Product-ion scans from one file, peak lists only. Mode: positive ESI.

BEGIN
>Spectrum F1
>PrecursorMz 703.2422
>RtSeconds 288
MZ           Int.
-------------------------
177.0559     100.0
182.0854     26.1
183.0944     18.0
235.0898     13.1
247.0839     14.1
263.0837     88.8
264.0810     25.5
267.1042     11.6
277.1074     14.9
281.0891     12.0
287.1180     10.8
295.1073     36.0
305.1285     18.8
321.1021     12.4
333.1250     25.9
334.1272     11.8
334.8853     10.8
347.1383     34.8
365.1494     100.0
366.1505     45.7
427.0226     10.8
703.2394     33.5
END

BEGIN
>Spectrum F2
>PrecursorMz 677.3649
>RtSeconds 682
MZ           Int.
-------------------------
131.0065     2.4
135.0003     2.8
182.0238     2.5
226.9538     2.5
259.9502     2.4
275.0759     3.1
277.0568     2.6
299.1221     2.5
311.0595     2.5
313.0988     2.5
347.0930     2.3
347.1595     5.0
348.9939     2.5
352.7892     2.5
448.4522     2.5
515.3194     33.7
516.3221     16.0
517.3160     3.4
520.2059     2.6
647.8858     3.0
660.3722     2.4
677.3703     100.0
END

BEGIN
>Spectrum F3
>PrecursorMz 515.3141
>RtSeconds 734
MZ           Int.
-------------------------
128.9515     7.2
182.9758     5.5
185.0372     8.6
186.0443     6.9
243.2711     9.3
258.9002     8.1
259.0784     5.9
331.8902     7.4
340.3077     5.7
353.2795     6.9
410.7653     6.9
445.8141     5.9
491.2951     8.8
515.3170     100.0
END

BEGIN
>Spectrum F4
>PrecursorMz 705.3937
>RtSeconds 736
MZ           Int.
-------------------------
158.9632     5.0
177.1167     5.4
203.0603     4.5
226.9620     6.0
259.0591     5.4
293.0776     5.4
296.0768     4.9
305.1452     5.3
347.0940     7.0
362.9360     4.5
367.9010     6.6
381.9201     4.8
428.7342     4.8
437.1948     5.0
456.8365     5.0
483.7932     6.2
489.2324     4.7
543.3492     20.6
544.3387     8.2
663.3834     4.7
673.9596     4.5
705.3990     100.0
END

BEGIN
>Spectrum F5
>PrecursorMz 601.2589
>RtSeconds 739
MZ           Int.
-------------------------
112.1142     5.3
128.9531     5.6
155.0870     5.5
159.0028     6.3
198.9714     5.1
226.9585     8.7
234.9646     4.5
240.9761     4.5
267.9760     4.8
270.9833     22.4
271.9922     5.4
288.9795     4.7
345.0234     5.6
439.2548     6.0
469.9077     5.5
477.3099     5.1
505.9292     4.8
577.1857     5.7
583.5579     4.7
598.3983     5.3
598.9068     5.7
601.2585     100.0
END

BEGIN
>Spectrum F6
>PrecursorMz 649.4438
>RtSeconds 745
MZ           Int.
-------------------------
158.9626     3.6
164.9731     4.0
175.1146     4.7
182.8896     4.2
211.0993     4.8
237.0468     3.6
240.9090     4.4
312.6765     5.8
329.2519     3.8
346.8224     5.4
359.2523     4.3
372.0699     3.9
388.2589     4.7
403.1965     4.9
450.8201     4.5
455.3361     4.6
470.8572     4.8
487.1699     3.9
528.5145     4.2
533.0632     3.7
614.8475     4.9
649.4482     100.0
END

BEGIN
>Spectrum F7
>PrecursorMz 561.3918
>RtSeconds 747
MZ           Int.
-------------------------
158.9628     4.7
194.9384     5.5
271.0213     4.8
271.9067     6.2
288.9087     5.5
306.9561     4.8
318.8127     4.5
354.8976     4.3
357.1470     5.1
360.1624     5.3
362.3678     6.2
363.7748     4.4
437.6823     4.6
536.5757     3.8
542.8779     3.6
552.9641     4.1
553.0858     4.4
559.4039     3.6
559.6393     4.2
561.3947     100.0
END

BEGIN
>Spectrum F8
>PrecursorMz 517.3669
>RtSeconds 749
MZ           Int.
-------------------------
109.8749     8.2
120.0581     7.0
158.9653     5.9
200.0990     8.2
228.1025     5.9
233.1865     6.2
248.2538     9.4
294.8728     5.5
339.9921     6.9
345.9743     7.7
349.1951     5.3
356.3011     6.5
361.1375     6.9
381.8115     6.9
387.7104     5.9
443.4890     9.0
497.4418     6.2
517.3675     100.0
END

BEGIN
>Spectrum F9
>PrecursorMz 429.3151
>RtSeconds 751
MZ           Int.
-------------------------
109.1021     13.6
158.9642     5.9
169.0523     11.3
171.1106     8.1
202.0320     8.1
270.9816     7.4
281.1266     8.7
295.3546     8.1
311.2948     7.2
313.0033     4.7
352.4081     7.2
354.9120     8.9
391.2686     7.4
425.4763     11.0
429.3200     100.0
END

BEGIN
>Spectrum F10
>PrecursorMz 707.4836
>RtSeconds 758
MZ           Int.
-------------------------
158.9710     24.2
163.1075     7.8
175.9562     7.7
184.8899     6.6
200.9561     8.2
217.1604     6.8
226.9525     8.0
229.9130     9.1
274.8787     8.9
365.8965     7.7
375.2024     6.4
394.2161     6.6
412.8783     7.7
430.8477     6.6
485.3716     6.2
537.5681     7.3
578.8474     6.2
627.6924     6.0
640.2958     6.0
672.9178     6.0
676.1640     7.8
707.4929     100.0
END

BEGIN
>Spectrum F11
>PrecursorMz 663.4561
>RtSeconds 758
MZ           Int.
-------------------------
121.0066     4.2
135.0076     3.7
151.1176     4.3
172.1201     4.1
184.8918     5.6
195.1082     4.2
226.9509     4.3
242.9239     3.8
246.9921     3.9
304.9756     4.1
317.0706     3.5
320.8691     3.5
339.8862     3.9
376.3290     3.4
484.7579     4.1
511.1727     4.3
531.3197     3.9
628.3957     5.1
655.2440     4.5
661.4844     4.3
661.8582     3.4
663.4648     100.0
END

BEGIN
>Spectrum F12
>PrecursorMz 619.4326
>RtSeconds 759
MZ           Int.
-------------------------
117.0933     3.4
165.1266     3.0
177.0320     2.8
200.9522     4.0
213.0094     2.9
277.9390     4.4
282.8882     3.1
305.2184     3.6
325.1300     3.2
336.1313     3.6
348.2325     4.6
367.1724     3.4
398.2762     3.2
406.9300     4.3
462.0585     3.1
489.5320     2.8
491.5729     3.0
548.3774     3.1
591.3923     3.5
617.1428     8.3
617.5432     4.4
619.4387     100.0
END

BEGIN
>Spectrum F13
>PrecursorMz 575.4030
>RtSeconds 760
MZ           Int.
-------------------------
149.0667     65.6
158.9727     77.6
174.8988     65.6
226.9346     82.8
243.1003     62.1
246.9979     96.6
265.9858     62.1
278.8555     69.0
287.1083     100.0
301.2224     63.8
302.0970     56.9
371.1647     36.2
372.1546     72.4
454.2710     55.2
518.7005     69.0
525.6361     77.6
537.4009     91.4
548.2935     75.9
557.2967     60.4
562.0947     87.9
573.4337     84.5
END

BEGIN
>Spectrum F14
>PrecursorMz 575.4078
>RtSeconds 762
MZ           Int.
-------------------------
209.0798     3.4
225.8772     4.2
229.0500     4.6
233.2196     4.3
278.0913     4.1
289.2128     4.1
299.1221     3.3
323.1874     5.9
332.0058     4.6
346.7517     5.0
351.1835     3.2
371.1911     3.3
372.1581     4.5
491.2180     4.6
500.2327     3.3
503.1392     3.9
514.9083     3.6
532.3922     3.3
549.3280     4.1
556.3568     3.8
572.7660     3.7
575.4130     100.0
END

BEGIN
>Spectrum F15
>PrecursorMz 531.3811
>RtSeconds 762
MZ           Int.
-------------------------
128.9033     1.7
140.9758     2.2
169.8528     2.0
219.2737     2.1
274.0206     2.0
302.8824     1.7
325.2086     1.8
329.2265     2.0
345.6704     2.2
385.2527     1.7
393.2237     1.7
395.9714     2.0
406.2112     1.8
410.9745     2.1
449.7724     2.0
485.2079     1.8
486.3967     1.7
503.6974     1.7
508.2988     1.9
528.7979     1.9
529.4691     1.6
531.3857     100.0
END

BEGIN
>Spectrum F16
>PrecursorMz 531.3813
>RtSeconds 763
MZ           Int.
-------------------------
158.9700     5.7
221.0840     10.0
226.9553     5.2
301.2290     4.2
327.2180     4.4
329.2048     5.9
330.9730     4.8
344.2657     5.1
388.2940     4.5
447.7360     4.5
469.2733     4.9
489.8089     6.3
515.3058     5.8
523.5295     4.2
531.3856     100.0
END

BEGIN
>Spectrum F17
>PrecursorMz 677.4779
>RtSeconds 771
MZ           Int.
-------------------------
155.9656     6.8
158.9676     10.7
180.8630     5.8
200.9546     9.3
201.9584     7.3
226.9533     5.9
277.1595     5.9
306.9103     6.2
362.9244     6.2
363.2544     5.6
366.9089     5.9
421.2991     5.9
441.2782     5.9
459.2217     7.9
509.0675     5.3
602.3027     6.1
605.0950     6.1
606.8784     5.6
640.9036     6.4
642.4211     7.4
653.1703     6.8
677.4772     100.0
END

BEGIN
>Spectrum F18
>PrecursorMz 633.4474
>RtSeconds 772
MZ           Int.
-------------------------
117.0673     4.8
158.9634     12.4
163.0139     5.1
219.0527     4.8
226.9491     31.4
227.0003     5.1
227.0513     6.2
239.0457     4.5
257.8366     4.8
337.0262     10.0
365.0280     5.9
371.1719     7.2
429.7648     5.1
453.9694     6.5
559.1489     4.6
581.2413     4.5
599.4155     5.5
600.3845     4.7
601.3896     6.2
628.8180     4.7
631.1391     5.4
633.4532     100.0
END

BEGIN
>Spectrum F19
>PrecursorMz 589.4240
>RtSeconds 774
MZ           Int.
-------------------------
192.1555     6.8
213.1167     5.5
217.1042     7.5
236.8905     6.0
252.8770     7.1
282.2891     6.8
290.1140     6.6
295.9296     5.8
338.1484     6.4
354.3462     7.5
437.1827     6.9
519.2670     6.1
532.3144     5.8
555.8361     5.8
555.8737     7.7
556.3604     5.7
572.6949     6.4
586.7498     5.5
587.4394     10.4
587.5503     10.3
587.8736     7.5
589.4279     100.0
END

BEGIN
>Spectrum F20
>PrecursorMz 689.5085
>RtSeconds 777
MZ           Int.
-------------------------
139.0752     11.5
158.9623     9.0
176.9895     13.2
215.0240     9.8
218.9232     12.4
225.1092     12.7
226.9536     10.5
242.9168     11.5
265.9791     11.2
268.9345     10.0
283.7589     10.5
285.9255     8.8
300.0247     11.0
356.8757     11.0
467.2191     9.3
490.3025     9.8
513.2748     9.0
598.2115     10.5
626.2953     10.5
686.4012     10.2
687.9456     11.2
689.5164     100.0
END

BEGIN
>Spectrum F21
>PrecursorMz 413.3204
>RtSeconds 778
MZ           Int.
-------------------------
117.9367     6.2
135.1205     4.0
157.0137     5.6
158.9650     4.7
179.9700     4.9
180.0848     6.6
202.1591     4.8
219.0202     4.7
229.0047     6.8
256.0659     5.9
285.8715     4.7
306.2445     6.1
319.3524     4.5
320.1638     4.8
331.8170     4.9
361.3713     6.9
371.1871     6.1
372.1732     4.5
390.1236     4.0
396.1138     4.8
411.3618     4.2
413.3228     100.0
END

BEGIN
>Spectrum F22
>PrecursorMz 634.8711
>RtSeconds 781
MZ           Int.
-------------------------
104.9656     6.8
155.8637     9.2
158.9645     24.5
218.9232     7.5
226.9519     100.0
227.0364     10.0
230.9366     7.6
234.9950     8.4
257.3160     6.7
292.9651     9.4
294.9323     9.2
295.0947     7.6
300.1213     7.5
326.1534     8.1
362.8297     9.4
362.9292     30.7
388.8591     7.5
395.1799     8.1
518.2469     8.7
614.4477     8.9
632.1176     11.9
633.0958     9.5
END

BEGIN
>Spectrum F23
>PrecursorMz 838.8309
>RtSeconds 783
MZ           Int.
-------------------------
158.9633     26.5
160.9615     6.9
193.0258     6.4
226.9517     100.0
227.9589     7.5
242.9205     6.1
252.8725     7.3
265.9601     8.1
283.9606     6.0
296.9991     7.6
298.9196     7.0
345.2382     6.4
362.9260     25.8
363.9267     12.4
430.9164     19.5
431.9405     7.3
472.8942     10.0
486.8367     6.7
495.8852     7.3
498.9170     6.3
567.9094     7.8
767.6403     6.1
END

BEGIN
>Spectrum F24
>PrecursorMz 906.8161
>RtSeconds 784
MZ           Int.
-------------------------
129.9848     11.9
139.1388     11.5
158.9669     16.5
159.9581     9.2
197.9763     11.5
226.9513     100.0
283.2501     10.1
294.9504     10.6
336.9421     12.2
362.9324     31.0
363.9533     13.1
430.9107     40.4
435.2458     9.9
438.1822     11.9
441.0114     9.9
498.9010     11.0
507.1348     11.9
568.9249     9.4
731.4187     9.2
835.5317     11.9
838.5374     9.2
905.0116     9.6
END

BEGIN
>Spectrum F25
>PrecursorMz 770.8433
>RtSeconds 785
MZ           Int.
-------------------------
131.1729     7.9
135.0489     8.6
136.0546     7.4
158.9624     30.2
200.9472     7.6
226.8985     8.7
226.9517     100.0
228.9568     8.6
278.1612     7.0
281.0632     8.2
301.2131     12.9
362.9225     14.1
406.9217     7.0
430.9184     7.7
431.9109     7.6
435.2457     11.9
463.8739     7.9
497.2461     7.6
605.8984     7.4
624.5534     7.4
628.3942     7.6
751.8456     7.6
END

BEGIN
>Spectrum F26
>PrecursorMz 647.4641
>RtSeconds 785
MZ           Int.
-------------------------
107.0846     4.9
132.9845     4.5
155.0944     4.5
156.1073     4.5
184.9003     4.9
193.0863     5.7
197.9789     5.4
223.1784     4.6
234.1964     4.0
239.9760     6.0
301.2073     15.0
443.2037     4.0
493.4145     4.1
577.3290     5.3
582.8656     5.8
606.8982     5.3
613.9052     4.1
628.0400     4.5
644.4862     4.4
645.4314     4.9
645.4930     8.0
647.4717     100.0
END

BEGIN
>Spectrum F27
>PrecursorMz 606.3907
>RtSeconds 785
MZ           Int.
-------------------------
200.9530     9.8
226.9541     9.8
242.9264     5.1
265.9672     21.2
285.0143     5.5
294.9409     6.5
301.2140     6.8
333.0621     5.8
336.9344     7.7
355.0607     4.9
417.1630     5.5
531.8416     5.3
538.3931     5.5
538.6655     6.1
569.3561     5.2
569.8499     5.2
581.2523     6.0
603.1140     6.1
603.4457     12.6
603.5540     5.5
604.4468     21.7
606.3953     100.0
END

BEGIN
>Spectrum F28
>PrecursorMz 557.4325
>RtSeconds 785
MZ           Int.
-------------------------
172.1275     9.7
260.1172     7.4
277.1761     10.3
287.1115     5.8
301.2103     23.6
302.2128     9.5
303.2221     7.2
306.1508     5.9
315.1837     7.2
321.7366     6.1
347.1671     7.7
376.1312     6.3
413.2697     7.0
487.3983     5.9
489.1178     9.7
526.3433     5.9
529.3796     6.8
530.0530     7.4
555.1812     7.2
555.3529     6.5
555.3951     12.6
557.4357     100.0
END

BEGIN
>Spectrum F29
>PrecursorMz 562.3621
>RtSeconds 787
MZ           Int.
-------------------------
151.0903     4.8
158.9525     4.1
166.0920     5.7
226.9507     6.4
282.2823     4.4
320.8624     4.1
329.1867     5.0
369.1998     4.1
429.2945     5.2
484.8923     6.4
501.2481     4.2
512.4634     4.9
513.2928     4.1
513.7271     5.3
533.3984     5.9
548.4653     4.6
551.8779     5.7
559.4130     49.4
559.5134     8.9
560.1254     7.0
560.4259     61.7
562.3692     100.0
END

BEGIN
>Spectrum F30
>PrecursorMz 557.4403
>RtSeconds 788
MZ           Int.
-------------------------
158.9600     40.4
194.9575     45.2
231.0783     34.6
239.1442     36.5
244.1718     44.2
246.1288     34.6
265.8005     40.4
295.1185     45.2
301.2010     68.3
301.2981     44.2
302.2059     39.4
355.1407     46.1
375.2013     41.4
418.0088     61.5
444.0418     48.1
487.1432     36.5
488.3388     39.4
525.8272     50.0
554.8322     38.5
554.8790     42.3
555.3761     44.2
557.4394     100.0
END

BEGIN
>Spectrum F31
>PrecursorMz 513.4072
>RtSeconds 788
MZ           Int.
-------------------------
102.9969     10.0
158.9625     13.2
166.9498     16.2
199.1651     11.2
228.0541     10.3
228.7670     10.0
281.0998     10.9
313.9304     16.5
328.7608     17.1
335.6896     12.9
342.2708     9.7
364.2375     11.5
379.2408     10.9
396.0942     10.0
401.7549     15.3
432.0122     11.2
480.5370     15.0
513.4135     100.0
END

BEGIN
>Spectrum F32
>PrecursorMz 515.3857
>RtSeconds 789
MZ           Int.
-------------------------
107.9702     52.3
121.8707     37.5
128.9533     45.5
135.0330     47.7
173.1215     38.6
174.9358     39.8
226.9559     64.8
268.0480     38.6
289.1965     37.5
307.2213     36.4
308.2234     47.7
366.0600     36.4
388.2870     42.0
396.3288     38.6
429.3285     46.6
443.7116     36.4
491.9222     44.3
511.8205     52.3
513.0910     40.9
513.4069     100.0
513.4924     43.2
END

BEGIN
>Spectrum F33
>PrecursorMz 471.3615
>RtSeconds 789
MZ           Int.
-------------------------
116.0619     2.5
129.9856     6.0
172.1125     4.4
180.8660     2.2
209.7687     2.3
227.9524     2.7
229.0174     2.7
245.1031     2.9
264.1003     2.5
265.8336     2.5
280.8669     2.3
300.1667     3.1
311.7240     2.7
391.9784     2.5
411.7667     2.6
424.1850     2.3
434.8972     2.9
462.4441     2.5
464.8784     3.0
469.0804     3.0
469.3864     16.1
471.3647     100.0
END

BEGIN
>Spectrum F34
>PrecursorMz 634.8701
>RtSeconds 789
MZ           Int.
-------------------------
119.0810     7.8
158.9633     45.3
160.1873     7.1
163.9371     8.6
214.9457     7.8
216.9374     9.9
218.0851     6.9
226.8299     8.8
226.9531     100.0
227.9524     6.5
228.9511     7.6
301.2228     9.8
303.2227     6.5
362.9348     9.6
433.0397     8.6
435.2459     7.6
439.3747     7.3
497.3446     11.7
514.3315     9.0
540.8259     9.8
632.4430     8.2
633.1289     9.4
END

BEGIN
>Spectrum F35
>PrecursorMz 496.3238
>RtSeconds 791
MZ           Int.
-------------------------
128.1455     11.9
158.9645     68.0
172.1218     21.1
174.1155     12.5
221.0136     10.0
226.9518     100.0
240.2232     12.2
285.0182     9.7
288.0368     11.4
297.0336     10.0
323.1918     10.3
339.6843     10.8
352.0967     10.0
354.0959     11.7
392.8695     10.3
426.3727     11.1
428.3600     13.8
431.1905     10.3
455.1321     28.2
457.0118     10.0
457.1286     12.2
494.2570     14.9
END

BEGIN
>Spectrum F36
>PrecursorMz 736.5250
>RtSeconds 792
MZ           Int.
-------------------------
137.1295     8.4
158.9633     35.2
159.9632     8.6
193.0784     9.6
226.9537     33.7
247.8968     8.6
257.0612     9.7
298.9198     8.8
362.9259     10.5
375.2601     8.4
397.2270     8.2
415.1135     9.0
430.9068     15.4
436.8794     8.2
482.3189     16.7
483.2470     8.6
556.5131     8.2
574.4596     8.8
611.9109     9.0
638.4486     9.0
734.5479     10.5
736.5338     100.0
END

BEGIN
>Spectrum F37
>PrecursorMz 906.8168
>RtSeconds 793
MZ           Int.
-------------------------
157.9858     7.5
158.9621     45.7
181.7934     7.3
218.9119     10.2
226.9523     100.0
240.1801     8.9
291.8835     8.9
294.9453     8.5
341.3112     8.4
353.2465     7.7
362.9283     35.0
363.9341     8.0
367.0661     7.3
370.1881     8.2
404.9337     6.8
430.9126     25.2
431.9119     9.9
537.9249     7.7
563.3609     7.2
606.8749     7.3
837.5742     11.6
905.0662     7.0
END

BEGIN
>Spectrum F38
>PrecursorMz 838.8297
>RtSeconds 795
MZ           Int.
-------------------------
158.9652     25.0
160.9693     5.2
202.9559     5.6
226.9524     100.0
250.8860     5.5
265.9596     4.9
277.9396     5.2
286.2193     6.2
294.8495     5.6
336.9390     5.5
354.9131     5.2
359.8760     5.0
362.9297     29.2
363.9346     7.7
427.1666     4.9
430.9193     23.2
477.3894     5.1
481.2675     5.2
483.3568     5.2
498.9139     5.0
613.4928     5.0
633.3350     4.9
END

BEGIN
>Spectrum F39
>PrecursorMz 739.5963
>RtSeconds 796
MZ           Int.
-------------------------
128.9014     8.7
129.9875     8.5
158.9628     11.5
160.0715     8.5
166.8757     9.5
167.1149     11.3
197.9759     15.5
226.9520     34.4
242.9270     11.9
265.9640     27.4
266.8732     8.9
381.2961     100.0
382.3017     39.4
385.2491     9.5
430.9122     8.9
438.1951     10.3
565.2996     9.1
736.5396     12.3
736.8984     9.5
737.3857     8.7
737.5024     14.9
737.5385     15.7
END

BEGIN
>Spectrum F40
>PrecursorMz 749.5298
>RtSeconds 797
MZ           Int.
-------------------------
191.0374     6.3
226.9504     14.1
230.9432     5.8
263.0471     5.6
317.8791     7.8
362.9234     5.8
386.2271     7.5
433.1684     6.7
439.7714     7.4
448.8962     5.3
449.8835     6.3
454.8956     6.0
488.2698     6.3
491.3532     6.1
550.4030     5.5
553.8403     6.1
599.4844     5.3
615.5845     5.3
636.3987     10.0
679.5789     5.6
711.5329     6.9
749.5399     100.0
END

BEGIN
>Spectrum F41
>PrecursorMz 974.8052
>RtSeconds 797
MZ           Int.
-------------------------
110.0044     10.6
132.9871     9.6
158.9661     22.1
160.9624     8.1
178.2047     8.7
226.9534     100.0
227.9510     8.1
265.9638     14.8
281.0539     11.0
303.8054     8.1
362.9284     52.5
430.9138     31.7
431.9286     7.9
461.4776     9.0
492.4656     10.2
498.9037     9.0
499.3665     10.8
559.5323     10.4
566.8875     9.0
567.8767     8.3
568.8874     8.5
903.5522     8.7
END

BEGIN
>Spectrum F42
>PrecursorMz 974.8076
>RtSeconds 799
MZ           Int.
-------------------------
158.9646     12.0
167.9338     6.1
200.9501     5.9
226.9517     100.0
228.9562     5.6
228.9900     6.6
236.8937     5.3
263.8768     5.9
265.9575     10.3
276.9344     5.4
294.9394     6.1
337.8960     5.9
362.9258     33.3
363.9247     7.5
401.2607     5.4
428.2522     5.9
430.9166     32.2
430.9708     6.0
439.5368     5.7
498.9003     12.0
513.6991     6.1
566.8973     9.8
END

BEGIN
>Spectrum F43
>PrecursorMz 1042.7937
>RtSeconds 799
MZ           Int.
-------------------------
158.9644     23.5
202.1283     8.3
214.1204     8.5
226.9499     100.0
265.9611     9.3
294.9372     14.2
298.9227     8.5
362.9255     29.6
379.9779     8.2
386.1833     8.7
430.8468     9.1
430.9188     42.9
465.2125     8.3
473.8896     8.2
498.8994     10.6
522.8471     10.8
523.1111     8.3
541.3344     10.6
566.8909     19.7
796.8271     8.3
922.8746     16.3
951.9896     9.5
END

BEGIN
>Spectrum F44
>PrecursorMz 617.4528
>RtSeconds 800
MZ           Int.
-------------------------
107.9617     9.0
226.9584     6.7
238.0621     7.0
249.1606     10.9
264.9252     10.0
270.0683     8.7
275.0529     7.5
285.0008     7.0
292.1685     7.2
347.9944     6.2
358.0671     7.3
360.2487     5.7
368.9934     6.0
439.1777     6.5
470.7707     5.8
477.2444     7.0
548.0600     7.0
615.1375     19.0
615.2915     7.5
615.3965     5.7
615.5443     7.0
617.4540     100.0
END

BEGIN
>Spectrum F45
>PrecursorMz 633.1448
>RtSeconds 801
MZ           Int.
-------------------------
158.9630     32.1
159.9683     3.1
176.9820     3.6
185.8899     2.7
213.2132     3.8
226.9536     48.5
228.9664     2.9
249.1143     4.0
306.1376     2.9
341.2121     2.9
342.0141     2.7
349.1846     3.0
362.8497     3.3
402.8898     2.6
423.9025     3.6
454.9254     2.7
457.2291     3.6
463.0824     3.1
500.4078     3.5
559.3718     2.7
593.7238     3.1
633.1515     100.0
END

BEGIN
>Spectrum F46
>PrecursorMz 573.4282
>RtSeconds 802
MZ           Int.
-------------------------
145.8334     5.1
156.9469     5.6
158.9655     7.3
243.9335     7.0
276.9417     5.9
329.2383     5.4
331.1587     6.2
371.1597     7.6
372.1438     5.2
374.1815     6.5
427.1171     5.2
502.1323     7.9
518.5111     6.2
561.0347     9.7
564.2496     5.1
570.2729     6.8
571.3349     5.4
573.4337     100.0
END

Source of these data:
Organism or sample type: Psychotria brachiata
MS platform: impact
Preparation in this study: Plant extracts analysed at 10x, 20x or 100x dilution by LC-MS/MS on a Bruker impact QTOF.
Run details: dose: 100x dilution; material: plant extract
Title: Psychotria Plant Extracts
Repository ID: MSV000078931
